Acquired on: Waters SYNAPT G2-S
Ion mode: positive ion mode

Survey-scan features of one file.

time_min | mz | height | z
5.00 | 199.111 | 1.5e2 | -
5.08 | 385.146 | 1.6e3 | -
5.08 | 191.107 | 1.4e3 | -
5.08 | 341.032 | 1.3e3 | -
5.08 | 149.096 | 1.2e3 | -
5.08 | 180.026 | 1.2e3 | -
5.08 | 289.104 | 9.9e2 | -
5.08 | 196.975 | 9.0e2 | -
5.08 | 149.060 | 8.5e2 | -
5.08 | 476.247 | 8.4e2 | -
5.08 | 142.966 | 7.7e2 | -
5.08 | 371.167 | 6.8e2 | -
5.08 | 214.986 | 5.5e2 | -
5.08 | 127.039 | 5.1e2 | -
5.08 | 101.940 | 5.1e2 | -
5.14 | 112.956 | 8.7e2 | -
5.14 | 130.967 | 8.4e2 | -
5.14 | 309.081 | 4.9e2 | -
5.22 | 383.131 | 9.5e2 | -
5.22 | 309.133 | 3.6e2 | -
5.22 | 221.161 | 3.2e2 | -
5.22 | 100.932 | 2.4e2 | -
5.22 | 280.095 | 2.2e2 | -
5.27 | 218.928 | 1.3e3 | -
5.27 | 223.907 | 7.8e2 | -
5.27 | 184.886 | 4.9e2 | -
5.27 | 371.203 | 4.2e2 | -
5.27 | 138.990 | 3.9e2 | -
5.27 | 213.923 | 3.2e2 | -
5.27 | 247.892 | 2.8e2 | -
5.27 | 317.852 | 2.2e2 | -
5.33 | 180.102 | 1.6e3 | -
5.33 | 303.170 | 1.5e3 | -
5.33 | 191.142 | 1.5e3 | -
5.33 | 126.971 | 1.2e3 | -
5.33 | 151.922 | 1.1e3 | -
5.33 | 245.895 | 9.1e2 | -
5.33 | 508.124 | 4.9e2 | -
5.33 | 288.920 | 3.7e2 | -
5.33 | 357.842 | 3.5e2 | -
